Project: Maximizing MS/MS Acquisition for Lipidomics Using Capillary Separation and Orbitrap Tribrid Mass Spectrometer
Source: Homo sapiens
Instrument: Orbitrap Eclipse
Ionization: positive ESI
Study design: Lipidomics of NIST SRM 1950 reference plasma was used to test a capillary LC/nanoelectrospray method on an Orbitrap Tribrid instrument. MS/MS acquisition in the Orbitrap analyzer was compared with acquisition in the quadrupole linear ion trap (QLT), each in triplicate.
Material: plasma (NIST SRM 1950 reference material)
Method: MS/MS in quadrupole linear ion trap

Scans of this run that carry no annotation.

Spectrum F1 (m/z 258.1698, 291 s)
<mz>215.0370 158.9410 111.0850 128.9221 212.8880 86.0910 101.0241 174.9860 166.9081 185.0691 56.9450 83.0260 156.9980 216.8020 141.9840 203.0560 98.9850 231.1570 118.9731 108.9680 58.0070 241.0170</mz>
<intensity>100.00 79.00 63.38 61.43 54.93 42.24 39.75 38.79 38.77 38.53 34.20 31.81 31.67 28.49 26.59 26.46 25.76 25.76 23.84 23.73 22.20 21.79</intensity>

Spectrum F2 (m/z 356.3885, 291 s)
<mz>285.9520 91.0610 72.9900 285.1300 57.0460 85.0411 71.0621 91.9780 284.7520 202.1880 68.9820 81.0390 73.9040 184.1631 83.0010 252.9790 215.1640 248.9901 174.9821 161.2091 292.3620 97.0931</mz>
<intensity>100.00 54.05 53.08 28.47 27.93 22.66 20.36 19.53 17.38 16.27 15.89 14.98 13.05 12.93 12.26 11.62 11.18 9.83 9.50 8.07 8.02 8.01</intensity>

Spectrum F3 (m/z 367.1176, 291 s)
<mz>243.9330 226.0270 85.0240 261.9231</mz>
<intensity>100.00 48.34 14.47 5.68</intensity>

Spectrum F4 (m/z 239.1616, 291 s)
<mz>221.0941 91.0760 44.9190 89.0680 105.0161 72.9910 123.0350 57.0160 149.0901 109.0641 95.0271 69.0590 85.0810 162.9801 58.9310 160.9590 151.0131 141.1620 119.0480 133.1530 121.0670 137.1230</mz>
<intensity>100.00 72.52 49.61 38.12 36.36 30.79 24.06 23.59 18.75 14.95 14.57 14.46 13.97 13.06 11.86 11.36 11.19 11.07 10.40 10.02 8.55 8.49</intensity>

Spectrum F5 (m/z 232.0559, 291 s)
<mz>204.0580 206.0430 194.0130 150.0110 176.0200 221.9140 99.0290 202.0740 230.0230 174.1040 147.8760 208.7910 91.0261 85.9770 54.9621 99.9171 222.2550 165.9280 186.2011 104.9361 169.8510 185.8231</mz>
<intensity>100.00 34.81 22.99 22.36 19.13 11.32 10.34 9.83 9.63 9.44 9.36 8.58 7.39 6.79 5.93 4.73 4.22 3.99 3.99 3.79 3.40 3.29</intensity>

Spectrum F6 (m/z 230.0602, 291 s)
<mz>88.9020 201.9530 212.0400 100.0490 183.9970 186.0331 173.8880 204.1440 107.0171 68.9260 147.9920 130.1580 56.9100 54.9761 86.1160 145.8101 95.0681 219.8900 122.1121 156.0490 72.9380 195.0970</mz>
<intensity>100.00 97.63 85.06 40.67 32.12 25.37 24.29 21.08 18.00 17.56 15.99 15.28 14.07 13.34 12.87 12.20 11.59 11.41 10.72 9.70 9.34 9.24</intensity>

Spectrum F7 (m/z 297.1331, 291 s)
<mz>226.9940 54.9851 225.0300 81.0240 282.9150 91.0010 72.9560 226.0400 56.9510 92.9520 228.9380 75.0150 83.0321 71.0461 79.0001 111.0900 280.7480 95.1000 221.1641 135.0960 99.0150 279.0760</mz>
<intensity>100.00 53.71 53.37 32.25 27.17 26.98 23.22 18.91 18.79 16.93 16.49 13.75 9.53 8.05 7.67 7.65 7.56 7.21 6.62 6.61 6.18 6.11</intensity>

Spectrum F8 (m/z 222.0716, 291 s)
<mz>148.9921 205.0180 72.9380 90.9771 177.1050 100.0800 92.9910 74.9421 208.9290 95.0620 163.0011 56.9290 121.0580 54.9610</mz>
<intensity>100.00 24.34 16.35 15.49 9.31 8.89 7.33 6.96 5.98 4.22 4.21 4.11 3.76 3.20</intensity>

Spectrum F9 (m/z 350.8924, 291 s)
<mz>228.1030 101.0380 90.8710 214.9330 210.0971 283.0700 216.0750 224.9281 102.9061 250.7841 304.8060 202.2121 193.0050 295.2070 84.0740 123.1390 261.1471 245.8401 70.9680 243.3070 201.1450 321.1210</mz>
<intensity>100.00 35.01 31.05 15.41 14.15 13.90 9.12 8.30 6.50 6.49 6.27 6.21 5.98 5.44 5.35 5.23 4.75 4.40 4.34 4.23 4.19 3.96</intensity>

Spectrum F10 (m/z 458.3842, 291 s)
<mz>127.1560 102.0270 108.9970 153.0201 335.1330 307.3740 203.1821 181.0741 138.9250 199.1620 286.0261 156.0300 369.1721 207.0321 88.0950 368.7080 122.9461 239.8390 249.1600 429.3730 202.7901 431.2300</mz>
<intensity>100.00 31.08 30.64 19.46 18.20 15.62 15.30 13.49 13.22 11.57 11.16 10.10 9.03 7.33 6.86 6.49 6.12 5.99 5.37 5.33 4.87 4.37</intensity>

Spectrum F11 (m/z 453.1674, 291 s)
<mz>453.1730 435.4590 101.9691 430.8690 329.3430 219.0610 407.1521 435.0520 384.9190 389.1090 331.8850 369.1530 329.0381 167.9681 135.8921 425.4520 250.8331 276.9050 411.1701 350.7210 386.0891 246.9130</mz>
<intensity>100.00 15.95 15.49 14.01 12.82 11.27 10.89 10.42 10.03 9.86 9.83 9.64 9.01 8.36 7.81 7.54 7.02 6.79 6.48 6.37 6.27 6.08</intensity>

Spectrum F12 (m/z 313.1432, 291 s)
<mz>102.1230 81.0930 91.0340 139.0930 203.1500 148.9960 123.1670 226.1680 54.8981 193.1041 202.0320 92.0690 121.1430 56.9550 184.9280 246.1740 71.0850 149.9380 145.0900 97.0070 93.0901 225.0180</mz>
<intensity>100.00 67.92 64.16 56.64 55.76 55.27 50.29 46.19 43.38 42.65 37.72 37.65 31.93 31.59 27.71 25.51 23.12 20.48 18.90 17.77 15.58 15.20</intensity>

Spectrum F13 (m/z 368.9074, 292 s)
<mz>299.0420 149.0540 167.0300 327.0870 281.1960 225.1120 90.9110 280.8860 72.9930 301.1820 300.7970 282.8900</mz>
<intensity>100.00 85.25 76.90 36.25 9.05 8.99 8.28 7.06 6.71 5.00 3.75 3.05</intensity>

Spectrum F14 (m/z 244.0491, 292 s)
<mz>203.9780 221.9771 84.0051 144.9640 98.9750 202.0540 120.9380 54.9911 217.0630 100.0600 162.9640 103.0120 83.0471 161.0830 140.0730 166.0070</mz>
<intensity>100.00 87.40 8.39 8.21 6.82 6.56 6.01 5.77 4.91 4.86 4.79 4.28 4.17 3.61 3.49 3.19</intensity>

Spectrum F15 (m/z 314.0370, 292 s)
<mz>91.0770 225.0730 91.9891 54.8921 148.9281 80.9960 149.9420 99.0500 57.0350 225.8171</mz>
<intensity>100.00 73.78 56.05 55.62 42.65 37.11 33.57 9.56 4.83 4.04</intensity>

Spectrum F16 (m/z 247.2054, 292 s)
<mz>224.0921 100.0220 167.9590 203.9600 219.1360 189.0480 229.0061 163.0900 81.0470 175.1640 130.9441</mz>
<intensity>100.00 34.62 6.65 5.16 4.64 4.61 4.38 4.01 3.24 3.12 3.07</intensity>

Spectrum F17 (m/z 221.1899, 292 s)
<mz>91.0220 72.9761 58.0321 95.0900 204.0430 123.0780 102.0891 160.9920 74.9631 104.9870 81.0480 137.0501 56.9841</mz>
<intensity>100.00 83.59 7.97 6.88 6.31 6.01 4.87 4.41 4.27 3.78 3.45 3.40 3.11</intensity>

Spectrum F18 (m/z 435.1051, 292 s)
<mz>99.0281 202.1971 102.0260 123.1021 334.9040 164.0570 335.3140 284.7001 285.1520 234.1001 184.0551 210.7521 385.0261 284.1400 298.8790 81.0681 293.7480 203.1151 83.9640 144.9651 201.8810 246.2060</mz>
<intensity>100.00 99.24 82.88 71.95 68.79 55.40 29.67 26.41 24.70 20.86 19.52 18.41 17.70 16.90 15.89 14.73 11.78 11.53 11.32 11.15 10.73 10.22</intensity>

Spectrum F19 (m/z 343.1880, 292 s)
<mz>220.0540 201.9991 163.0921 104.9280 72.9280 142.9380 91.0430 123.0690 80.9071 327.1980 102.0221 216.0940 74.9870 274.8190 158.8841 215.0320 115.0240 99.8940 93.0660 101.1110 266.8960 245.2000</mz>
<intensity>100.00 68.21 34.59 23.62 20.30 15.47 14.49 13.26 10.83 10.77 8.78 8.00 7.97 7.63 7.58 7.19 4.75 4.66 4.62 4.23 4.20 3.96</intensity>

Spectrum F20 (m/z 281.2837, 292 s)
<mz>266.9500 73.0920 265.0920 91.0690 57.0041 150.9910 81.1101 149.9710 69.0271 85.0921 108.9481 83.0500 94.9191 263.2390 149.0501 71.0600 121.0690 152.8200 123.1041 174.8701 125.1280 228.8900</mz>
<intensity>100.00 60.63 57.92 56.73 55.08 51.35 24.30 23.62 22.78 21.91 20.69 19.01 17.85 17.58 16.57 15.12 14.59 12.56 11.90 11.59 10.92 10.31</intensity>

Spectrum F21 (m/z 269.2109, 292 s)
<mz>99.0331 56.9530 71.0190 81.0981 97.1180 68.9330 83.0430 84.9660 125.1031 111.1511 153.0340 196.9680 95.0820 121.1451</mz>
<intensity>100.00 14.73 6.87 6.74 6.59 5.01 4.54 4.41 4.08 3.60 3.56 3.48 3.33 3.33</intensity>

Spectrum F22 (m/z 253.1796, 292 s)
<mz>98.9620 235.9480 95.0620 161.0130 225.8950 198.0201 142.0961 85.0521 140.9810 124.0080 159.1591 87.0450 230.9960 56.9140 119.0981 120.9700 97.0090 106.9521 172.1561 81.0820 127.0251 151.9350</mz>
<intensity>100.00 94.43 87.11 78.42 61.96 57.32 56.88 46.61 44.97 41.53 41.50 39.04 38.45 36.11 32.50 31.42 30.59 29.32 28.34 28.08 26.51 25.17</intensity>

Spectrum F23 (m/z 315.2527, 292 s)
<mz>216.1190 102.0771 176.0360 158.9850 123.0551 57.0720 85.0790 260.1430 83.9960</mz>
<intensity>100.00 30.00 26.37 13.15 12.89 4.41 4.00 3.70 3.40</intensity>

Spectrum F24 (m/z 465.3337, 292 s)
<mz>361.8800 361.0820 432.1620 359.9680 73.0310 91.1090 223.0301 448.0791 359.0590 226.0681 149.9550 168.8340 362.3600 171.0560 358.2540 343.2320 267.8610 149.1950 225.2040 353.2630 431.1710 417.2440</mz>
<intensity>100.00 57.14 38.09 30.29 24.46 21.33 20.40 19.86 15.50 14.79 14.43 14.40 12.38 11.13 9.97 9.96 9.49 9.47 8.70 8.43 8.40 8.28</intensity>

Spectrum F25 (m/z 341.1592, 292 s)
<mz>72.9380 91.0741 99.0070 325.1650 324.7990 54.9040 272.7810 57.0110 273.1761 245.1701 75.0060 83.9890</mz>
<intensity>100.00 99.17 74.41 24.60 16.99 11.74 8.91 5.30 3.60 3.36 3.24 3.12</intensity>

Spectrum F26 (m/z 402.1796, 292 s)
<mz>99.0501 226.0060 225.0741 296.1000 240.0691 222.0970 239.0551 295.0620 300.0660 221.0820 171.0670 100.0581 167.0330 299.0780 73.0411 149.0791 90.9930 228.0220 313.8700 128.9380 313.2740 54.9630</mz>
<intensity>100.00 94.43 91.26 79.59 64.45 48.97 43.60 38.50 38.45 32.59 32.37 28.12 22.22 19.15 15.87 15.28 13.32 12.85 12.23 11.74 9.19 9.08</intensity>

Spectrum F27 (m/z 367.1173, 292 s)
<mz>101.0490 244.0170 244.9481 226.1060 227.0990 84.9300 245.2561 59.0220 350.1110 86.9310 260.9491 261.8651 257.9420 142.0360 324.1540 193.1950 123.0241 187.0050 351.2890</mz>
<intensity>100.00 55.42 38.67 30.13 27.81 20.83 14.25 13.57 11.33 8.31 5.42 5.23 4.56 3.47 3.46 3.42 3.20 3.16 3.11</intensity>

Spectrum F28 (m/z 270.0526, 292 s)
<mz>99.0580 99.9950 164.1010 158.0340 70.9740 56.9831 88.0031 68.9470 58.9521 80.9330 192.0250 227.9580 126.1190 215.8340 252.1030 83.0220 170.0100 86.0491 42.9920 154.9671 103.1310 126.8710</mz>
<intensity>100.00 35.72 32.57 23.84 11.86 10.88 8.98 8.39 6.85 6.30 5.43 4.64 4.43 4.41 4.23 4.16 4.06 3.52 3.50 3.46 3.38 3.16</intensity>

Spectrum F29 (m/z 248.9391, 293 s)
<mz>161.0811 193.0560 57.0091 118.0970 58.9310 160.1560 133.0671 137.0791 123.0331 221.0630 189.1440 213.0451 226.0320 119.0410 105.0640 84.9491 54.8950 121.1200 190.8780 95.1001 135.0200 145.0420</mz>
<intensity>100.00 66.96 32.79 32.79 21.08 16.24 15.25 12.71 12.63 12.58 12.06 11.65 10.24 10.06 10.00 9.89 8.97 8.97 8.57 8.47 8.01 7.96</intensity>

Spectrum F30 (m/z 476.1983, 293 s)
<mz>372.1290 334.6501 240.1120 297.1340 301.0461 411.7671 225.8320 149.0290 226.9770 222.0240 301.9990 239.1020 241.1111 299.9330 300.2810 370.3120 298.0940 150.0420 428.7960 226.1800 224.0590 295.9290</mz>
<intensity>100.00 98.00 96.78 71.19 70.90 66.36 62.79 61.62 60.45 57.32 53.86 48.44 46.36 45.73 44.65 44.26 43.87 43.19 43.04 42.99 40.99 38.16</intensity>

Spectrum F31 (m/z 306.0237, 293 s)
<mz>99.0420 182.8680 165.0080 163.8960 200.8190 171.1030 109.0571 249.1450 112.9790 73.0270 264.8981 155.0240 145.1700 80.9271 107.9760 122.9631 155.8900 187.0090 201.9981 84.9380 288.1681 54.9480</mz>
<intensity>100.00 60.99 41.80 27.88 12.14 11.37 10.45 9.06 8.03 7.78 6.76 6.54 6.34 5.94 5.89 5.73 5.43 5.42 4.87 4.85 4.85 4.75</intensity>

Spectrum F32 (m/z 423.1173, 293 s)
<mz>299.9680 205.1080 372.8321 57.0500 302.1641 257.0970 282.0340 189.1151 226.8741 220.7810 413.0751 219.0391 311.9510 292.9371 302.8371 287.2461 366.9160 341.1461 71.0530 136.9210 396.1480 263.9581</mz>
<intensity>100.00 23.10 18.93 17.55 16.49 14.77 14.50 14.44 13.39 12.60 12.41 12.17 11.77 11.69 11.08 10.71 10.67 10.48 10.31 10.22 9.80 9.67</intensity>

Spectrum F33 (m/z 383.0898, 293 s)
<mz>243.0240 242.0601 260.0490 58.9411 126.0880 335.0150 260.8071 117.0211 340.3031 94.9400 127.0301 90.9890 207.1850 311.8741 310.1011 336.0670 164.1120 142.0201 322.2580 197.9040 288.0960 233.1571</mz>
<intensity>100.00 58.40 55.91 55.52 51.03 44.46 40.55 38.13 36.57 33.01 32.35 24.71 23.89 23.49 21.53 21.53 19.60 18.31 17.07 15.81 14.55 14.26</intensity>

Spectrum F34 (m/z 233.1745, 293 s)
<mz>205.0721 56.9430 84.8680 214.9761 59.0230 95.0610 158.9020 187.0430 176.8620 134.9750 212.9841 119.0990 194.8160 131.0391 96.9440 107.0621 162.9590 151.0430 172.9601 149.0380 169.0701 105.0130</mz>
<intensity>100.00 95.92 94.94 83.05 72.15 60.44 55.52 41.95 38.33 37.94 36.22 32.93 30.73 28.80 27.11 25.76 25.32 24.67 24.33 24.02 21.68 21.31</intensity>

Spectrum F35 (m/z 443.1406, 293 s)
<mz>203.0891 185.0880 139.0780 71.0331 121.0710 57.0440 240.0020 239.1150 315.2650 222.0410</mz>
<intensity>100.00 22.90 14.58 9.42 5.56 5.31 4.62 3.96 3.64 3.54</intensity>

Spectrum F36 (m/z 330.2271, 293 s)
<mz>91.0870 149.0620 99.0600 240.9850 86.0520 123.0620 223.2620 222.9530 267.0770 182.1691 70.9760 239.0931 204.0860 226.9531 312.1281 152.8880 176.1361 132.9460 253.0371 202.1100 141.9931 197.1370</mz>
<intensity>100.00 55.52 29.27 26.90 19.19 10.67 10.02 9.59 8.08 7.67 7.53 6.17 4.93 4.77 4.67 4.66 4.57 4.44 4.41 3.95 3.95 3.93</intensity>

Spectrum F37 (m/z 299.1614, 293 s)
<mz>281.1020 57.0500 282.8920 55.0591 227.0030 229.0650 231.0120 81.0280 99.0430 123.0930 239.1701 283.2600 164.0130 85.0400 271.0840 91.0440 101.0041 72.9960 213.1320 165.0121 97.0640 125.1421</mz>
<intensity>100.00 92.23 70.84 60.79 53.47 50.82 43.90 39.12 37.71 26.90 26.65 26.30 25.80 25.62 23.95 23.56 23.42 20.42 19.82 19.65 19.18 18.83</intensity>

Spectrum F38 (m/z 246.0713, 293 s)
<mz>115.0350 68.9810 164.1180 204.0120 204.9131 102.1110 162.0101 223.1570 101.0110 54.9251 217.8730 84.0071 222.1230 144.9840 84.9880 73.0590 140.9400 83.0891 201.9850 188.9491 220.1810 208.0480</mz>
<intensity>100.00 82.67 72.31 46.73 41.11 37.82 35.21 33.54 26.61 23.47 22.45 21.69 17.32 17.22 16.98 14.88 13.64 13.42 12.52 11.96 10.27 10.12</intensity>

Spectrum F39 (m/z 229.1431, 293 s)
<mz>202.0311 88.9790 212.1890 211.8790 148.0170 203.9670 174.0190 186.0100 107.0070 219.9141 54.9961 115.1550 68.9741 97.1270 85.0510 86.0160 184.0610 80.9251 172.1010 108.0191 137.0231 84.0600</mz>
<intensity>100.00 63.18 34.38 27.73 27.08 21.50 18.23 17.46 16.28 15.33 15.08 12.83 12.56 11.54 11.36 10.83 10.17 10.14 9.88 9.82 8.06 7.77</intensity>

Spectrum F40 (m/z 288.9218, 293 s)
<mz>90.9181 148.1180 99.0900 220.8761 166.0200</mz>
<intensity>100.00 19.14 15.66 14.75 13.43</intensity>

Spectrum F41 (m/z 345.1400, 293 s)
<mz>222.0350 204.0450 102.0490</mz>
<intensity>100.00 27.61 5.45</intensity>

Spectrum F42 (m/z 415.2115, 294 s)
<mz>119.0910 345.0420 91.0660 73.0450 220.1170 135.1801</mz>
<intensity>100.00 21.09 10.11 9.50 4.76 3.21</intensity>

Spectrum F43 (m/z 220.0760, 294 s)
<mz>201.9650 94.9790 96.0321 142.0150 205.0710 77.0200 106.0380 78.0350 136.0390 177.9021</mz>
<intensity>100.00 26.66 26.61 9.30 5.41 4.73 4.45 4.01 3.93 3.00</intensity>

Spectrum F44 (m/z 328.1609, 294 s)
<mz>239.0410 221.1370 225.0080 98.9111 202.0580 143.0870 73.0670 81.0120 216.1451 83.0920 91.0491 158.9040 184.1320 234.1380 226.9230 84.9900 56.9800 137.0971 228.1520 230.0260 164.0010 242.9340</mz>
<intensity>100.00 76.99 44.37 25.88 16.26 13.19 11.57 11.43 11.42 8.56 7.80 7.70 7.58 6.45 6.40 5.69 4.66 4.62 4.58 4.42 4.39 4.27</intensity>

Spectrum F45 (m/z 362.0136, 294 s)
<mz>163.9801 221.1201 262.1570 102.0390 99.0031 294.8900 250.0880 334.2460 83.0080 259.9290 128.8460 226.1271 204.2260 142.1311 144.8411 250.8580 84.9630 192.9800 133.0881 343.7551 204.9901 320.0951</mz>
<intensity>100.00 82.31 49.57 43.55 27.14 21.65 20.23 17.25 16.46 15.79 15.75 15.09 14.27 13.53 13.12 13.09 12.88 12.66 12.47 11.26 11.24 9.91</intensity>

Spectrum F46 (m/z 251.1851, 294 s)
<mz>58.9570 235.1030 228.9290 57.0290 234.0330 196.1060 149.0950 99.0821 85.0001 60.0130 100.9960 201.0431 176.1030 211.0801 223.9230 228.1801 150.0471 178.9461 81.0281 208.1421 179.9520 121.1040</mz>
<intensity>100.00 88.57 57.08 52.20 52.15 40.89 27.10 26.61 25.90 24.10 22.71 17.41 16.09 13.71 13.66 13.13 13.01 12.76 12.28 11.90 11.74 11.72</intensity>

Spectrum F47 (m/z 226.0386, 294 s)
<mz>105.0240 81.0510 79.0210 197.0000 146.9750 56.9650 68.9050 99.0780 95.0420 123.0731 97.0220 165.1030 208.9780 151.0080 109.1151 169.0080 207.0720 42.9400 100.0800 83.0761 215.0070 161.0731</mz>
<intensity>100.00 97.02 40.45 19.63 14.17 11.14 7.78 6.63 6.17 5.90 5.58 5.37 5.23 5.14 4.65 4.53 3.84 3.68 3.40 3.39 3.34 3.22</intensity>

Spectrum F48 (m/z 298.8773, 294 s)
<mz>281.1500 283.0560 57.0230 228.9581 231.0500 270.8300 99.0841 85.1110 131.0820 111.0491 54.9990 249.0810 255.0880 91.0910 159.0501 123.0510 168.8600 226.7810 154.8620 238.9371 214.0100 280.7680</mz>
<intensity>100.00 58.46 44.82 43.67 26.65 25.31 24.23 23.31 22.88 22.56 22.30 21.78 20.35 17.28 17.22 16.66 16.54 16.30 14.59 14.32 13.08 12.32</intensity>

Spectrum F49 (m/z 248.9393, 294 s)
<mz>226.8831 232.0780 99.0551 145.0170 80.9920 203.9431 84.0931 56.9480 194.0940 201.9240 123.1130 104.9131 101.0450 224.9400 57.9090 161.9250 221.9850 206.0360 115.0260 208.8250 160.9250 159.0571</mz>
<intensity>100.00 79.79 63.33 58.15 56.10 51.71 49.29 45.02 35.03 34.72 30.76 29.00 27.83 27.17 26.56 26.56 25.39 21.62 21.46 16.16 15.73 15.16</intensity>

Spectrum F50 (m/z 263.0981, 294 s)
<mz>263.0951 203.0980 204.0121 245.1660 56.9010 207.1510 242.9020 134.9480 217.0760 94.9440 146.9060 123.0871 80.9481 133.1651 108.9940 162.9840 96.9990 105.0290 219.1340 190.8780 119.1161 140.0251</mz>
<intensity>100.00 12.46 10.67 8.86 8.82 8.82 8.67 8.51 7.03 6.30 6.00 5.78 5.47 5.38 4.93 4.83 4.41 4.40 3.68 3.39 3.35 3.32</intensity>

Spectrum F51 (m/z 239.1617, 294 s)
<mz>222.0051 86.0581 158.0810 98.8970 126.0740 116.9521 88.9981 72.9600 125.0381 156.0530 91.0210 135.0570 91.9990 87.9601 44.9761 100.0310 214.1150 216.9340 212.2160 183.9470 183.0050 106.1060</mz>
<intensity>100.00 87.16 73.24 68.80 58.45 54.54 54.44 46.09 41.97 35.67 34.77 32.20 28.69 26.95 24.22 19.96 19.60 17.86 17.57 16.42 15.23 15.17</intensity>

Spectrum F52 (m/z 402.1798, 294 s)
<mz>71.1011 298.2860 226.9690 57.0140 223.1211 387.1081 225.8300 241.8830 224.1760 223.8621 300.0100 149.1060 99.0340 85.1160 281.0781 358.6600 72.8910 345.2690 240.0901 240.9951 225.0900 319.1190</mz>
<intensity>100.00 50.78 45.17 44.73 39.92 39.50 39.11 32.81 32.35 31.59 26.34 24.83 23.84 20.73 19.86 19.21 18.19 17.57 17.19 16.99 16.67 15.84</intensity>

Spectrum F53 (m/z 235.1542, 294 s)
<mz>179.0961 56.9730 86.0031 123.1020 81.0430 95.1081 69.0081 101.0370 85.0330 109.1000 62.0020 112.0750 66.9460 159.0870 217.1690 98.9531 177.0820 175.0370</mz>
<intensity>100.00 92.53 24.79 22.71 13.48 8.20 7.01 6.33 5.04 4.71 4.62 4.61 4.26 3.51 3.44 3.43 3.36 3.34</intensity>

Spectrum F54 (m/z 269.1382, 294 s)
<mz>98.9691 99.9690 164.0590 56.9251 54.9470 158.0300 228.9961 55.8941 207.1251 209.9401 87.9241 82.9330 80.9250 86.0940 111.0870 133.0171 219.1770 126.1190 146.9741 140.0940 223.9440 234.9110</mz>
<intensity>100.00 47.53 38.87 36.67 21.91 20.81 19.47 15.55 11.87 8.76 7.14 6.49 6.24 6.12 5.94 5.84 5.76 5.62 5.42 5.40 5.33 5.16</intensity>

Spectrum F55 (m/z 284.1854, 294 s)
<mz>143.0551 142.0460 88.0141 89.1111 54.9471 55.9920 56.8970 202.0020</mz>
<intensity>100.00 91.55 49.17 23.14 18.80 5.62 3.16 3.05</intensity>

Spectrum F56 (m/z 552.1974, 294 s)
<mz>238.9951 241.0150 221.0660 371.0970 225.0480 239.9850 223.1850 297.1711 226.9680 148.9441 300.9790 167.0311 298.9910 226.0490 222.1690 296.1750 300.0341 294.9530 370.0291 369.2420 357.0180 315.1380</mz>
<intensity>100.00 67.09 61.82 53.96 50.68 47.27 43.43 33.91 32.50 31.08 24.41 23.67 18.79 17.43 15.95 15.44 14.60 13.24 10.91 10.72 10.25 9.05</intensity>

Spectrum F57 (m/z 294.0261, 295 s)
<mz>163.9910 170.9961 100.9880 101.9731 156.9560 161.0630 202.0370 57.0731 150.0570 238.1450 57.9320 87.0551 218.0440 203.2350 103.1320 275.9330</mz>
<intensity>100.00 12.92 11.19 7.61 6.52 5.44 4.42 4.35 4.25 3.88 3.75 3.65 3.39 3.31 3.07 3.02</intensity>

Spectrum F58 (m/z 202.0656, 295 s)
<mz>102.0881 62.0141 144.9460 115.1540 84.0550 99.0680 114.0500 123.1200 101.0040 85.0571 56.9190 172.0050 145.9541 184.1090 55.0040 80.9561</mz>
<intensity>100.00 41.21 36.77 20.88 20.52 14.60 12.76 12.45 9.69 9.25 7.23 6.71 4.57 4.20 4.00 3.01</intensity>

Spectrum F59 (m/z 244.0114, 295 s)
<mz>84.9260 83.0841 54.9491 102.0510 163.9411 226.0610 103.0510 72.9620 159.9160 123.1400 56.9851 81.0431 215.9830 62.0311 202.1230 124.1480 144.1470 58.0040 203.1080 145.0520 111.9370 82.0770</mz>
<intensity>100.00 92.48 76.86 51.37 43.24 34.03 29.86 23.28 22.00 17.41 12.32 11.93 10.69 10.29 9.45 9.37 6.79 6.67 6.41 6.19 5.03 4.97</intensity>

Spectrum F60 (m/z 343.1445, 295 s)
<mz>220.0090 202.0181 163.0051 123.1040 91.0340 72.9500 144.9821 105.0021 102.0820 80.9990 142.9640 159.0640 326.8830 216.1340 99.0590</mz>
<intensity>100.00 54.98 12.09 11.67 10.05 7.01 6.41 5.26 5.07 4.92 4.12 3.36 3.30 3.13 3.08</intensity>

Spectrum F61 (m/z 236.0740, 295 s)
<mz>57.0070 219.0500 95.0810 180.0451 58.0190 140.9880 179.0380 84.8970 212.8030 102.1341 58.9230 100.9881 107.0690 76.9360 123.9390 86.9440 203.8710 133.0940 122.1020 217.9240 159.0091 175.1200</mz>
<intensity>100.00 80.83 61.15 51.39 44.44 37.92 36.67 31.81 22.60 18.63 15.53 14.08 13.69 13.51 8.96 8.51 7.81 7.66 7.44 7.04 6.98 6.02</intensity>

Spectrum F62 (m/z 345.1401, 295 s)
<mz>246.1010 102.0230 222.0901 223.0470 123.1311 206.1420 205.0070 99.0831 204.1841 145.0480 188.9980 188.0280 84.0901 184.1200 61.9780 84.9910 318.1131 87.1160 141.9640 83.0780 107.9490 203.7920</mz>
<intensity>100.00 94.14 82.23 75.59 35.84 34.64 33.52 28.52 23.55 17.76 9.48 8.72 8.44 6.49 6.29 5.67 5.18 4.63 4.19 3.81 3.62 3.47</intensity>

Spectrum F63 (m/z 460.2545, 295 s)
<mz>246.1300 216.0910 225.1390 240.0140 299.9710 299.0250 239.0600 166.9760 222.1731 296.1650 221.0160 226.1290 225.7860 150.0620 149.1120 72.9450 370.0821 91.0850 294.9641 167.9180 360.3520 359.9450</mz>
<intensity>100.00 86.96 69.59 61.37 58.76 48.40 47.86 45.05 38.48 34.89 34.69 29.53 28.89 26.48 23.47 21.47 21.40 21.37 19.75 19.19 16.78 12.27</intensity>
